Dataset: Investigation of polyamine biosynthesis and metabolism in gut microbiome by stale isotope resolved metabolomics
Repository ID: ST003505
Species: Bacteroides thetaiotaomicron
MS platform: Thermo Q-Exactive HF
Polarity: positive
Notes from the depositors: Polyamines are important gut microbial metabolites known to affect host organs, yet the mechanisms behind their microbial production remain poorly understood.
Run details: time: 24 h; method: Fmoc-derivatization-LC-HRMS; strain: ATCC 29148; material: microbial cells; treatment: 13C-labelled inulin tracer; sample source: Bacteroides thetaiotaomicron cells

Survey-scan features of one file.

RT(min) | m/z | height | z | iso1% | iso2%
9.71 | 366.3731 | 1.4e6 | - | - | -
9.71 | 433.2121 | 1.3e6 | - | - | -
9.71 | 243.0729 | 1.1e6 | - | - | -
9.72 | 77.0395 | 1.3e6 | - | - | -
9.72 | 750.3152 | 1.1e6 | - | - | -
9.72 | 245.0598 | 7.5e5 | - | - | -
9.72 | 655.2797 | 7.2e5 | - | - | -
9.73 | 374.1751 | 4.3e6 | 1 | 28 | -
9.73 | 131.0493 | 4.0e6 | - | - | -
9.73 | 797.2830 | 3.7e6 | 1 | 53 | 17
9.73 | 179.0768 | 2.9e6 | - | - | -
9.73 | 107.0495 | 2.8e6 | - | - | -
9.73 | 167.0832 | 2.0e6 | - | - | -
9.73 | 102.0468 | 1.1e6 | - | - | -
9.73 | 593.2140 | 9.1e5 | - | - | -
9.73 | 119.0732 | 8.5e5 | - | - | -
9.73 | 219.0764 | 8.1e5 | - | - | -
9.74 | 118.0865 | 6.0e6 | 1 | 7 | 30
9.74 | 813.2481 | 5.8e6 | 1 | 39 | 11
9.74 | 409.2485 | 4.2e6 | 1 | 39 | 18
9.74 | 144.0808 | 3.8e6 | 1 | 16 | -
9.74 | 149.0598 | 3.6e6 | - | - | -
9.74 | 357.2788 | 2.9e6 | 1 | 32 | -
9.74 | 813.7802 | 2.7e6 | 1 | 76 | -
9.74 | 461.2072 | 2.6e6 | 1 | 33 | -
9.74 | 234.5694 | 2.5e6 | - | - | -
9.74 | 165.0700 | 2.5e6 | - | - | -
9.74 | 179.0783 | 2.4e6 | - | - | -
9.74 | 175.0868 | 2.2e6 | - | - | -
9.74 | 829.2206 | 2.2e6 | 1 | 55 | 35
9.74 | 442.0738 | 2.0e6 | 1 | 21 | -
9.74 | 192.0655 | 1.7e6 | - | - | -
9.74 | 419.1366 | 1.7e6 | 1 | 43 | -
9.74 | 620.2070 | 1.3e6 | - | - | -
9.74 | 121.0779 | 1.3e6 | - | - | -
9.74 | 781.4499 | 1.2e6 | 1 | 39 | -
9.74 | 152.1071 | 1.1e6 | - | - | -
9.74 | 190.0864 | 1.0e6 | - | - | -
9.74 | 342.3368 | 8.5e5 | - | - | -
9.74 | 778.3119 | 8.1e5 | - | - | -
9.74 | 252.0981 | 7.1e5 | - | - | -
9.75 | 128.0497 | 1.2e6 | - | - | -
9.75 | 787.2879 | 1.1e6 | - | - | -
9.75 | 786.2859 | 1.0e6 | - | - | -
9.75 | 713.3217 | 9.1e5 | - | - | -
9.76 | 120.0759 | 1.7e6 | - | - | -
9.76 | 214.5575 | 1.0e6 | - | - | -
9.76 | 88.0237 | 8.1e5 | - | - | -
9.76 | 222.1125 | 7.8e5 | - | - | -
9.77 | 431.2306 | 2.8e6 | - | - | -
9.77 | 222.5596 | 2.0e6 | - | - | -
9.77 | 483.1005 | 1.6e6 | - | - | -
9.78 | 786.7871 | 1.2e6 | - | - | -
9.78 | 227.0492 | 7.4e5 | - | - | -
9.79 | 118.0865 | 6.4e6 | - | - | -
9.79 | 449.2798 | 3.1e6 | 1 | 40 | -
9.79 | 593.7147 | 7.9e5 | - | - | -
9.80 | 741.3170 | 2.1e6 | 1 | 53 | 22
9.80 | 344.1258 | 7.6e5 | - | - | -
9.81 | 407.6295 | 5.2e6 | - | - | -
9.81 | 777.7841 | 3.5e6 | 2 | 47 | -
9.81 | 489.2723 | 1.1e6 | 1 | 26 | -
9.81 | 441.1805 | 7.5e5 | - | - | -
9.82 | 120.0865 | 1.1e6 | - | - | -
9.83 | 763.2894 | 1.2e6 | 2 | 72 | -
9.83 | 318.1124 | 8.0e5 | - | - | -
9.83 | 570.2132 | 7.7e5 | 2 | 49 | -
9.84 | 390.1357 | 4.4e6 | 2 | 54 | -
9.84 | 176.0919 | 4.0e6 | 1 | 15 | 12
9.84 | 583.7092 | 2.9e6 | 2 | 76 | -
9.84 | 392.1260 | 2.6e6 | - | - | -
9.84 | 130.0864 | 2.6e6 | - | - | -
9.84 | 777.2784 | 2.4e6 | 1 | 68 | -
9.84 | 332.1281 | 2.3e6 | 1 | 30 | -
9.84 | 371.1965 | 1.2e6 | - | - | -
9.84 | 760.2905 | 9.7e5 | 1 | 63 | -
9.84 | 237.5887 | 7.3e5 | 2 | 46 | -
9.85 | 170.0965 | 3.5e6 | 1 | 16 | -
9.85 | 86.0970 | 3.4e6 | 1 | 10 | 14
9.85 | 217.0755 | 3.2e6 | 2 | 36 | -
9.85 | 254.5809 | 1.3e6 | - | - | -
9.85 | 310.1802 | 1.1e6 | - | - | -
9.86 | 226.0804 | 4.0e6 | 2 | 31 | -
9.86 | 356.1766 | 1.0e6 | 1 | 39 | -
9.86 | 373.1434 | 7.6e5 | 2 | 69 | -
9.87 | 376.1383 | 9.0e5 | 1 | 29 | -
9.87 | 760.7920 | 7.2e5 | 1 | 53 | -
9.89 | 225.0616 | 8.5e5 | - | - | -
9.90 | 394.1339 | 7.1e5 | - | - | -
9.91 | 261.0322 | 1.2e6 | - | - | -
9.92 | 242.0537 | 1.3e6 | - | - | -
9.92 | 193.1013 | 8.8e5 | - | - | -
9.92 | 88.0237 | 8.0e5 | - | - | -
9.94 | 455.3521 | 6.3e6 | - | - | -
9.95 | 419.1967 | 9.4e5 | - | - | -
9.95 | 419.3309 | 7.4e5 | - | - | -
9.97 | 456.3555 | 2.3e6 | 1 | 13 | -
9.99 | 132.1021 | 4.4e6 | - | - | -
9.99 | 110.0204 | 4.2e6 | - | - | -
9.99 | 207.5431 | 1.2e6 | - | - | -
9.99 | 481.2335 | 1.0e6 | 1 | 35 | -
10.00 | 437.3416 | 5.5e6 | 1 | 32 | -
10.01 | 467.1278 | 8.4e5 | - | - | -
10.02 | 333.1017 | 1.3e6 | 1 | 18 | -
10.02 | 317.6983 | 9.9e5 | 2 | 43 | -
10.02 | 410.3994 | 9.5e5 | 1 | 28 | -
10.04 | 351.1227 | 4.7e6 | 1 | 26 | 4
10.04 | 173.0446 | 2.8e6 | 1 | 11 | -
10.05 | 373.1046 | 1.1e6 | 1 | 21 | -
10.06 | 102.5095 | 7.7e5 | - | - | -
10.07 | 90.0555 | 1.8e6 | - | - | -
10.07 | 512.4675 | 1.5e6 | 1 | 40 | -
10.07 | 598.2911 | 1.1e6 | 1 | 31 | -
10.07 | 180.5546 | 8.0e5 | - | - | -
10.07 | 169.0465 | 8.0e5 | 2 | 23 | -
10.07 | 84.9603 | 7.3e5 | - | - | -
10.09 | 473.3626 | 1.3e6 | 1 | 37 | -
10.09 | 268.1332 | 1.1e6 | 1 | 24 | -
10.10 | 111.0395 | 6.6e6 | - | - | -
10.10 | 94.0455 | 2.1e6 | - | - | -
10.10 | 81.5212 | 1.4e6 | - | - | -
10.10 | 209.0594 | 1.4e6 | - | - | -
10.10 | 122.5473 | 7.8e5 | - | - | -
10.10 | 194.5703 | 7.6e5 | 2 | 30 | -
10.13 | 113.9640 | 3.3e6 | 1 | 4 | -
10.14 | 701.3331 | 1.0e6 | 1 | 49 | -
10.14 | 443.2067 | 7.6e5 | 1 | 37 | -
10.18 | 118.0865 | 1.8e6 | - | - | -
10.19 | 308.2219 | 8.2e5 | - | - | -
10.19 | 465.1883 | 7.9e5 | 1 | 40 | -
10.19 | 397.2267 | 7.5e5 | - | - | -
10.20 | 436.7422 | 1.2e6 | - | - | -
10.20 | 723.3149 | 8.3e5 | 1 | 48 | -
10.21 | 514.8650 | 1.5e6 | 2 | 60 | -
10.21 | 450.7397 | 1.3e6 | 2 | 63 | -
10.21 | 398.1155 | 1.1e6 | 1 | 32 | -
10.21 | 311.2187 | 8.0e5 | - | - | -
10.22 | 200.2009 | 3.0e6 | 1 | 15 | -
10.22 | 382.1414 | 2.4e6 | - | - | -
10.22 | 94.0456 | 2.1e6 | - | - | -
10.22 | 140.0682 | 1.9e6 | - | - | -
10.22 | 263.2006 | 1.6e6 | 1 | 19 | -
10.22 | 535.3782 | 1.6e6 | 1 | 25 | -
10.22 | 326.6921 | 1.5e6 | 2 | 43 | -
10.22 | 409.3464 | 1.4e6 | 1 | 37 | -
10.22 | 331.2633 | 1.3e6 | 1 | 25 | -
10.22 | 189.1638 | 1.3e6 | - | - | -
10.22 | 382.3186 | 1.2e6 | - | - | -
10.22 | 498.3944 | 1.2e6 | - | - | -
10.22 | 201.1639 | 9.8e5 | - | - | -
10.22 | 233.1901 | 9.1e5 | 1 | 22 | -
10.22 | 616.3299 | 7.5e5 | - | - | -
10.22 | 215.1795 | 7.5e5 | - | - | -
10.23 | 400.3291 | 1.0e6 | - | - | -
10.23 | 427.3572 | 1.0e6 | 1 | 36 | -
10.23 | 457.3975 | 8.3e5 | - | - | -
10.24 | 88.0237 | 1.1e6 | - | - | -
10.25 | 219.1744 | 3.2e6 | - | - | -
10.25 | 307.1980 | 1.6e6 | 2 | 45 | -
10.25 | 104.0710 | 1.6e6 | - | - | -
10.25 | 306.1788 | 8.6e5 | 2 | 40 | -
10.26 | 381.3152 | 4.6e6 | - | - | -
10.26 | 399.3257 | 3.5e6 | - | - | -
10.26 | 113.9640 | 3.4e6 | - | - | -
10.26 | 584.4522 | 2.5e6 | 1 | 34 | 10
10.26 | 207.1744 | 2.1e6 | 1 | 17 | -
10.26 | 600.3571 | 1.6e6 | 1 | 44 | -
10.26 | 298.1927 | 1.6e6 | - | - | -
10.26 | 571.2202 | 1.6e6 | 1 | 34 | -
10.26 | 390.2978 | 1.5e6 | - | - | -
10.26 | 319.7094 | 1.4e6 | - | - | -
10.26 | 149.1326 | 1.2e6 | - | - | -
10.26 | 368.3162 | 1.1e6 | 1 | 26 | -
10.26 | 203.1795 | 1.1e6 | - | - | -
10.26 | 195.1744 | 1.1e6 | - | - | -
10.26 | 535.8803 | 1.0e6 | - | - | -
10.26 | 245.1901 | 9.7e5 | - | - | -
10.26 | 281.1385 | 9.4e5 | - | - | -
10.26 | 339.2195 | 9.3e5 | - | - | -
10.26 | 403.3361 | 8.9e5 | - | - | -
10.26 | 383.1449 | 7.9e5 | - | - | -
10.26 | 291.2319 | 7.1e5 | - | - | -
10.27 | 439.1654 | 5.8e6 | 1 | 28 | -
10.27 | 110.0204 | 5.3e6 | - | - | -
10.27 | 310.7172 | 1.7e6 | - | - | -
10.27 | 437.1935 | 1.4e6 | 1 | 28 | -
10.27 | 389.1835 | 1.1e6 | - | - | -
10.28 | 745.3227 | 1.0e6 | - | - | -
10.31 | 416.2333 | 4.8e6 | 1 | 27 | -
10.32 | 213.0640 | 1.2e6 | - | - | -
10.32 | 556.2235 | 1.0e6 | - | - | -
10.32 | 420.7308 | 9.7e5 | 2 | 50 | -
10.33 | 106.0689 | 1.9e6 | - | - | -
10.33 | 89.0425 | 1.7e6 | - | - | -
10.33 | 350.1187 | 1.6e6 | - | - | -
10.35 | 204.0588 | 2.2e6 | - | - | -
10.35 | 390.0584 | 1.9e6 | 1 | 24 | 50
10.35 | 136.0758 | 1.4e6 | - | - | -
10.36 | 130.1592 | 2.0e6 | - | - | -
10.36 | 255.2319 | 9.9e5 | - | - | -
10.37 | 196.1517 | 8.6e5 | - | - | -
10.37 | 566.4415 | 7.9e5 | 1 | 32 | -
10.37 | 456.4413 | 7.8e5 | - | - | -
10.38 | 459.3556 | 1.2e6 | 1 | 25 | -
10.38 | 342.2492 | 1.2e6 | 3 | 70 | -
10.38 | 437.3740 | 8.7e5 | 1 | 24 | -
10.38 | 234.0919 | 8.2e5 | - | - | -
10.38 | 370.1924 | 7.9e5 | - | - | -
10.39 | 100.1125 | 1.5e6 | 1 | 14 | -
10.40 | 146.1176 | 4.7e6 | 1 | 18 | -
10.40 | 224.0833 | 2.6e6 | 2 | 45 | -
10.40 | 233.0886 | 2.2e6 | 2 | 40 | -
10.40 | 368.1859 | 2.0e6 | 1 | 31 | -
10.40 | 118.0865 | 1.9e6 | - | - | -
10.40 | 148.1243 | 1.6e6 | 1 | 14 | -
10.40 | 150.0915 | 7.3e5 | - | - | -
10.41 | 110.0204 | 6.4e6 | - | - | -
10.41 | 113.9640 | 3.6e6 | - | - | -
10.41 | 190.1075 | 1.1e6 | - | - | -
10.41 | 232.0694 | 8.4e5 | 2 | 40 | -
10.44 | 225.0866 | 9.4e5 | - | - | -
10.45 | 125.9864 | 2.4e6 | - | - | -
10.45 | 123.0406 | 1.5e6 | - | - | -
10.45 | 673.2657 | 1.3e6 | 1 | 38 | -
10.46 | 110.0203 | 5.2e6 | - | - | -
10.49 | 143.9969 | 1.3e6 | - | - | -
10.50 | 485.3627 | 8.0e5 | - | - | -
10.50 | 184.1122 | 8.0e5 | - | - | -
10.53 | 432.1895 | 1.7e6 | 1 | 26 | -
10.53 | 327.0781 | 1.2e6 | 1 | 20 | -
10.54 | 648.2704 | 1.0e6 | 1 | 47 | 17
10.56 | 219.0511 | 2.9e6 | - | - | -
10.57 | 585.2362 | 1.2e6 | - | - | -
10.57 | 211.0649 | 9.9e5 | - | - | -
10.57 | 185.0235 | 7.9e5 | - | - | -
10.57 | 339.1857 | 7.2e5 | 1 | 32 | -
10.58 | 405.1574 | 6.9e6 | 1 | 26 | -
10.58 | 161.1074 | 4.7e6 | 1 | 13 | -
10.58 | 421.1313 | 4.4e6 | 1 | 29 | 6
10.58 | 402.1489 | 1.6e6 | 2 | 59 | -
10.58 | 400.2021 | 1.3e6 | 1 | 27 | -
10.58 | 825.2984 | 9.1e5 | 1 | 56 | 35
10.58 | 236.0707 | 8.5e5 | 1 | 17 | -
10.59 | 220.0702 | 6.7e6 | 2 | 31 | -
10.59 | 231.5782 | 4.1e6 | 2 | 32 | -
10.59 | 219.5528 | 8.5e5 | - | - | -
10.65 | 154.9903 | 5.0e6 | - | - | -
10.65 | 390.3108 | 2.5e6 | 2 | 62 | -
10.65 | 296.2585 | 8.3e5 | - | - | -
10.65 | 139.0180 | 8.2e5 | - | - | -
10.67 | 113.9640 | 4.0e6 | - | - | -
10.67 | 253.1799 | 8.3e5 | 1 | 23 | -
10.67 | 324.1456 | 1.2e6 | 1 | 17 | -
10.67 | 112.0183 | 1.1e6 | - | - | -
10.67 | 196.0702 | 1.1e6 | 2 | 22 | -
10.69 | 294.1488 | 6.0e6 | 1 | 20 | 3
10.69 | 422.3992 | 1.5e6 | 1 | 26 | -
10.69 | 316.1309 | 1.4e6 | 1 | 22 | -
10.71 | 89.5073 | 7.5e5 | - | - | -
10.72 | 110.0204 | 7.0e6 | - | - | -
10.72 | 111.0206 | 2.5e6 | - | - | -
10.72 | 94.0456 | 2.5e6 | - | - | -
10.72 | 167.0129 | 1.9e6 | - | - | -
10.72 | 130.1592 | 1.9e6 | - | - | -
10.72 | 182.9853 | 1.6e6 | - | - | -
10.72 | 207.5782 | 1.5e6 | 2 | 26 | -
10.72 | 195.1745 | 1.2e6 | 1 | 16 | -
10.72 | 102.5359 | 8.0e5 | - | - | -
10.76 | 271.2268 | 1.9e6 | 1 | 18 | -
10.76 | 114.0917 | 1.9e6 | - | - | -
10.76 | 208.5860 | 1.7e6 | 2 | 29 | -
10.76 | 204.1384 | 1.6e6 | - | - | -
10.76 | 83.0610 | 9.0e5 | - | - | -
10.77 | 144.9822 | 6.6e6 | - | - | -
10.77 | 446.2051 | 2.2e6 | 1 | 27 | -
10.77 | 662.2860 | 1.6e6 | 1 | 42 | 10
10.77 | 197.0780 | 1.3e6 | 2 | 25 | -
10.77 | 99.5127 | 1.0e6 | - | - | -
10.77 | 97.5148 | 7.4e5 | - | - | -
10.77 | 99.0142 | 7.3e5 | - | - | -
10.77 | 141.9587 | 7.3e5 | - | - | -
10.77 | 684.2680 | 7.2e5 | - | - | -
10.78 | 296.1646 | 1.1e6 | 1 | 23 | -
10.79 | 485.3627 | 2.3e6 | 1 | 33 | 7
10.80 | 110.0204 | 5.8e6 | - | - | -
10.80 | 467.3521 | 1.0e6 | 1 | 31 | -
10.80 | 372.3474 | 8.3e5 | 1 | 30 | -
10.81 | 235.1694 | 4.5e6 | 1 | 15 | -
10.81 | 332.7035 | 8.1e5 | 2 | 44 | -
10.82 | 577.2334 | 2.5e6 | 1 | 42 | 10
10.86 | 249.1850 | 8.8e5 | 1 | 21 | -
10.87 | 113.9640 | 3.9e6 | - | - | -
10.89 | 301.1042 | 6.0e6 | 2 | 37 | -
10.89 | 582.2277 | 8.1e5 | 2 | 97 | -
10.90 | 654.2937 | 2.6e6 | - | - | -
10.90 | 395.1053 | 9.6e5 | 1 | 27 | 15
10.90 | 309.0901 | 9.4e5 | 2 | 37 | -
10.90 | 367.1647 | 7.9e5 | 1 | 30 | -
10.90 | 670.2677 | 7.5e5 | - | - | -
10.92 | 341.1860 | 9.5e5 | 1 | 23 | -
10.94 | 315.1015 | 3.0e6 | 2 | 36 | -
10.95 | 118.0653 | 2.7e6 | - | - | -
10.95 | 596.2252 | 7.9e5 | 2 | 70 | -
10.95 | 472.6827 | 7.9e5 | 2 | 56 | -
10.96 | 106.0736 | 4.6e6 | - | - | -
10.96 | 455.3520 | 1.7e6 | 1 | 43 | -
10.96 | 486.6801 | 1.5e6 | 2 | 55 | -
10.96 | 655.2968 | 1.3e6 | 1 | 32 | 10
10.96 | 453.3363 | 8.3e5 | 1 | 39 | -
10.97 | 212.5744 | 2.6e6 | - | - | -
10.97 | 85.0766 | 1.3e6 | - | - | -
10.97 | 350.1728 | 1.0e6 | 1 | 17 | 39
10.97 | 308.1644 | 7.6e5 | - | - | -
10.97 | 640.2779 | 7.5e5 | 1 | 50 | -
10.98 | 433.1776 | 3.7e6 | 1 | 28 | -
10.98 | 455.1593 | 1.2e6 | - | - | -
10.98 | 370.1843 | 1.1e6 | - | - | -
10.98 | 471.1335 | 1.0e6 | - | - | -
10.98 | 84.0813 | 9.0e5 | - | - | -
10.98 | 191.5595 | 9.0e5 | - | - | -
10.98 | 173.0922 | 8.8e5 | - | - | -
10.98 | 782.2987 | 7.9e5 | 1 | 50 | 28
10.99 | 613.2306 | 2.3e6 | 1 | 44 | -
10.99 | 760.3160 | 2.3e6 | 1 | 54 | -
10.99 | 521.2073 | 1.9e6 | 1 | 34 | -
10.99 | 594.2582 | 1.2e6 | - | - | -
10.99 | 450.2042 | 8.8e5 | - | - | -
10.99 | 561.2193 | 7.2e5 | - | - | -
11.00 | 371.1241 | 1.8e6 | - | - | -
11.00 | 105.0665 | 1.1e6 | - | - | -
11.01 | 200.5647 | 6.9e6 | 2 | 27 | -
11.01 | 369.1808 | 4.3e6 | - | - | -
11.02 | 395.1602 | 1.1e6 | - | - | -
11.02 | 762.3220 | 8.2e5 | 1 | 34 | -
11.03 | 618.2959 | 4.0e6 | 1 | 45 | -
11.03 | 690.3314 | 1.9e6 | - | - | -
11.03 | 435.1742 | 1.2e6 | - | - | -
11.03 | 371.6257 | 9.3e5 | - | - | -
11.03 | 290.0812 | 8.6e5 | - | - | -
11.04 | 346.1710 | 4.5e6 | 1 | 10 | -
11.04 | 114.0917 | 2.2e6 | - | - | -
11.04 | 608.2754 | 1.9e6 | 1 | 43 | -
11.04 | 658.2584 | 1.9e6 | 2 | 76 | -
11.04 | 428.1170 | 1.8e6 | - | - | -
11.04 | 77.0393 | 1.4e6 | - | - | -
11.04 | 603.2218 | 1.3e6 | - | - | -
11.04 | 177.0699 | 1.2e6 | - | - | -
11.04 | 563.1628 | 1.0e6 | 1 | 49 | -
11.04 | 344.1399 | 9.0e5 | - | - | -
11.05 | 714.2815 | 3.3e6 | - | - | -
11.05 | 119.0687 | 2.2e6 | - | - | -
11.05 | 304.8731 | 2.1e6 | - | - | -
11.05 | 79.0548 | 1.9e6 | - | - | -
11.05 | 877.8744 | 1.5e6 | 2 | 114 | -
11.05 | 200.0473 | 1.3e6 | - | - | -
11.06 | 706.2949 | 4.8e6 | 2 | 97 | -
11.06 | 715.2838 | 2.9e6 | 2 | 48 | -
11.06 | 698.8074 | 2.5e6 | 2 | 66 | -
11.06 | 370.3316 | 2.2e6 | 1 | 28 | -
11.06 | 76.3677 | 2.2e6 | - | - | -
11.06 | 76.3691 | 1.4e6 | - | - | -
11.06 | 76.4791 | 9.4e5 | - | - | -
11.06 | 704.3196 | 9.3e5 | - | - | -
11.06 | 348.2891 | 8.6e5 | - | - | -
11.06 | 771.2733 | 8.1e5 | - | - | -
11.07 | 534.7165 | 5.7e6 | 2 | 78 | -
11.07 | 542.7024 | 3.8e6 | 2 | 89 | -
11.07 | 361.1909 | 1.7e6 | 1 | 34 | -
11.07 | 444.0893 | 1.7e6 | - | - | -
11.07 | 179.0974 | 1.7e6 | - | - | -
11.07 | 397.2010 | 1.6e6 | - | - | -
11.07 | 105.0669 | 1.3e6 | - | - | -
11.07 | 105.0753 | 1.2e6 | - | - | -
11.07 | 300.1747 | 1.1e6 | - | - | -
11.07 | 414.2274 | 9.9e5 | 1 | 35 | -
11.07 | 179.0708 | 9.9e5 | - | - | -
11.07 | 166.0975 | 9.8e5 | - | - | -
11.07 | 654.4695 | 8.2e5 | - | - | -
11.07 | 829.8366 | 7.5e5 | 1 | 74 | -
11.07 | 168.0902 | 7.1e5 | - | - | -
11.08 | 122.0966 | 4.9e6 | - | - | -
11.08 | 179.0947 | 3.7e6 | - | - | -
11.08 | 146.9804 | 3.7e6 | - | - | -
11.08 | 146.0964 | 2.7e6 | - | - | -
11.08 | 423.3620 | 2.5e6 | - | - | -
11.08 | 220.0588 | 2.5e6 | - | - | -
11.08 | 166.0945 | 2.4e6 | - | - | -
11.08 | 392.3135 | 2.3e6 | 1 | 31 | -
11.08 | 130.1592 | 2.0e6 | - | - | -
11.08 | 698.3060 | 1.5e6 | - | - | -
11.08 | 389.2223 | 1.3e6 | - | - | -
11.08 | 167.0832 | 1.2e6 | - | - | -
11.08 | 130.0653 | 1.1e6 | - | - | -
11.08 | 168.0933 | 1.0e6 | - | - | -
11.08 | 495.2279 | 9.0e5 | - | - | -
11.08 | 105.0637 | 7.8e5 | - | - | -
11.08 | 430.2489 | 7.7e5 | - | - | -
11.08 | 178.9483 | 7.5e5 | - | - | -
11.08 | 213.0889 | 7.3e5 | - | - | -
11.08 | 105.0084 | 7.0e5 | - | - | -
